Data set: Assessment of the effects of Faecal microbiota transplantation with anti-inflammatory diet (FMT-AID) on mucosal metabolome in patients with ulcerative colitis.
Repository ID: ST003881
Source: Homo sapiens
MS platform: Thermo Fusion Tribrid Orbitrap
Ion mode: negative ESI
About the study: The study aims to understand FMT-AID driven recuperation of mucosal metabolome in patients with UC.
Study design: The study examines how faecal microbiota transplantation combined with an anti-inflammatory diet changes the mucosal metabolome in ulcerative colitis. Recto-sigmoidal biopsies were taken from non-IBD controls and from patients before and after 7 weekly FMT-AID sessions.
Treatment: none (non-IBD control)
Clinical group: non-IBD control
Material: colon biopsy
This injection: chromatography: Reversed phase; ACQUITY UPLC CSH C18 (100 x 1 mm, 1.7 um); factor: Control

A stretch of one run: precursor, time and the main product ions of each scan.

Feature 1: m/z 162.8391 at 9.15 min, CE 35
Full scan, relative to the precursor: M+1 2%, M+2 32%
    (118.9915;14)
    (162.8382;999)

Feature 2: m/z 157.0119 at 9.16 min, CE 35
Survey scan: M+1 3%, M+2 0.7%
    (89.0238;999)

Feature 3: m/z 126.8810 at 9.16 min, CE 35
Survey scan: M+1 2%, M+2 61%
    (54.0682;195)
    (56.4852;186)
    (61.0572;219)
    (66.5176;227)
    (94.7126;209)
    (97.2170;232)
    (99.6307;215)
    (108.2932;194)
    (126.8804;999)

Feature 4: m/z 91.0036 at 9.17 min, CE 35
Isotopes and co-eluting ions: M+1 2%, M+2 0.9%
    (53.6749;826)
    (56.1210;822)
    (60.6955;818)
    (62.2079;835)
    (64.3838;753)
    (65.3951;725)
    (69.4119;675)
    (85.7038;785)
    (85.9859;999)

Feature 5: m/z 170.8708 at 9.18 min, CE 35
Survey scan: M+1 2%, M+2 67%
    (125.8722;54)
    (126.8802;999)

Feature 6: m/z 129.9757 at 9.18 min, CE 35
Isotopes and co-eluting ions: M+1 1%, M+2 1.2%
    (61.9878;999)
    (88.0399;74)
    (100.9732;45)

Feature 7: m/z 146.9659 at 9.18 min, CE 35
    (61.9877;560)
    (89.0238;278)
    (100.9253;221)
    (100.9327;206)
    (102.9313;275)
    (102.9481;999)

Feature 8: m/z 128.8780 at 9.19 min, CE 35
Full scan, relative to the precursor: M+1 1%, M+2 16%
    (88.9284;119)
    (97.9306;138)
    (98.9385;999)
    (109.7944;136)

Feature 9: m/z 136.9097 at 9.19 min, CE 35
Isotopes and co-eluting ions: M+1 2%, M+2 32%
    (52.9291;76)
    (90.9035;99)
    (92.9192;290)
    (93.0340;999)

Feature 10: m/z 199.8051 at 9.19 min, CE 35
    (57.9530;737)
    (125.0850;967)
    (131.0706;998)
    (131.1188;816)
    (138.1803;844)
    (143.1555;817)
    (150.8534;792)
    (164.9040;999)
    (178.1980;865)
    (179.1991;927)

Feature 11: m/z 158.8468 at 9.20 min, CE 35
    (70.9982;51)
    (72.0243;32)
    (86.9932;176)
    (102.9880;999)
    (117.0034;70)
    (118.8500;36)
    (130.9828;941)
    (132.8715;37)
    (144.9985;48)

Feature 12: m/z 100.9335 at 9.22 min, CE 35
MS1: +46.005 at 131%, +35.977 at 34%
    (55.6570;868)
    (55.8113;909)
    (58.7575;855)
    (62.6102;929)
    (70.0258;999)
    (74.4452;935)

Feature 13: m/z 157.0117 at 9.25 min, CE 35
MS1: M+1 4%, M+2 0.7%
    (89.0238;999)

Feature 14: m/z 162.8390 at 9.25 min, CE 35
    (63.8833;13)
    (118.9918;13)
    (124.9588;11)
    (128.9891;13)
    (162.8381;999)

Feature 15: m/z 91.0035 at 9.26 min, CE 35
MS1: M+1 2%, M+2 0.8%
    (54.7279;933)
    (55.7555;997)
    (61.6902;999)
    (63.1810;953)

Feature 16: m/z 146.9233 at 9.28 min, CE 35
    (52.7778;220)
    (56.8572;164)
    (63.5141;253)
    (66.2234;218)
    (67.0960;181)
    (79.4316;193)
    (98.6312;194)
    (102.9481;999)
    (103.5397;200)

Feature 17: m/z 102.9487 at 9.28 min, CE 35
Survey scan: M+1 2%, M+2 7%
    (52.8993;822)
    (64.4910;899)
    (65.5475;727)
    (68.2866;866)
    (69.8582;787)
    (79.4066;774)
    (82.5743;999)
    (100.1672;983)

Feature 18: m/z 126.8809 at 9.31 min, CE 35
    (80.0885;293)
    (80.9578;284)
    (90.0834;281)
    (122.9162;302)
    (126.8801;999)

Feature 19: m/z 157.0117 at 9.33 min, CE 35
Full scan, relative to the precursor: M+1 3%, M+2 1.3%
    (89.0238;999)

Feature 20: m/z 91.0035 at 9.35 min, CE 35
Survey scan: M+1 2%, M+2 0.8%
    (55.5255;779)
    (55.7454;819)
    (56.8249;999)
    (62.4000;820)
    (63.8059;764)
    (69.5004;867)
    (71.8897;853)
    (77.9128;874)

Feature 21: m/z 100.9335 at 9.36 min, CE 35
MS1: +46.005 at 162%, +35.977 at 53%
    (51.7523;929)
    (52.0013;999)
    (54.4603;779)
    (62.8366;842)
    (67.3315;800)
    (71.6538;841)
    (82.0475;819)
    (82.0988;912)
    (86.3961;901)

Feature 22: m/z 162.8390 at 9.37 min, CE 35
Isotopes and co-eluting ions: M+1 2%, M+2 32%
    (63.0523;11)
    (72.0543;11)
    (83.9876;12)
    (118.9919;18)
    (130.9740;14)
    (162.8381;999)

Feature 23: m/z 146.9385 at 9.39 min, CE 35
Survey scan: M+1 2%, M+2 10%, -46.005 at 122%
    (61.9877;999)
    (67.9703;268)
    (102.9312;726)
    (102.9480;922)

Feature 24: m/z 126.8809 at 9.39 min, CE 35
    (52.4363;888)
    (55.1643;808)
    (55.2440;814)
    (58.1618;949)
    (64.2789;815)
    (71.6173;906)
    (89.1315;999)
    (113.3979;821)

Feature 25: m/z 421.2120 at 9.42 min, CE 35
    (109.0652;42)
    (113.0965;52)
    (123.0807;26)
    (137.0964;38)
    (189.1274;32)
    (191.1429;86)
    (193.1221;27)
    (209.1171;40)
    (219.1743;33)
    (221.1168;61)
    (223.1326;40)
    (229.0834;31)
    (231.0992;291)
    (235.1328;278)
    (246.0863;49)
    (257.1147;38)
    (271.2056;35)
    (273.2221;213)
    (309.2052;50)
    (313.1769;149)
    (317.2108;727)
    (335.2216;443)
    (339.1929;185)
    (353.2317;468)
    (355.1878;112)
    (357.2032;999)
    (375.2138;79)
    (403.2082;70)

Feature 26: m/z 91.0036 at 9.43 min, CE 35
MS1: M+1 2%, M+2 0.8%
    (53.7191;860)
    (54.0063;999)
    (68.6546;840)
    (68.8093;802)

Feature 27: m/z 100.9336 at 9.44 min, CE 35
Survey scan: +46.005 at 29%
    (51.5778;870)
    (58.2178;738)
    (58.5071;828)
    (62.0500;942)
    (62.5663;800)
    (62.7327;879)
    (78.4586;855)
    (81.5661;999)
    (85.4041;856)
    (85.8162;898)

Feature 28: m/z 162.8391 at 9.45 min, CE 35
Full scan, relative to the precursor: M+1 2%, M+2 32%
    (69.0226;14)
    (118.0291;24)
    (118.9916;33)
    (162.8381;999)

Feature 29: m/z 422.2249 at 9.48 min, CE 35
    (374.2431;125)
    (375.2464;83)
    (376.2491;999)

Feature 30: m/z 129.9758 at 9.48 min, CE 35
    (50.5089;34)
    (51.3550;38)
    (55.5930;40)
    (57.4010;32)
    (61.9878;999)
    (70.1735;40)
    (72.3590;38)
    (79.8075;36)
    (80.7731;30)
    (87.6199;36)
    (88.0398;59)
    (108.7563;33)
    (120.3286;34)
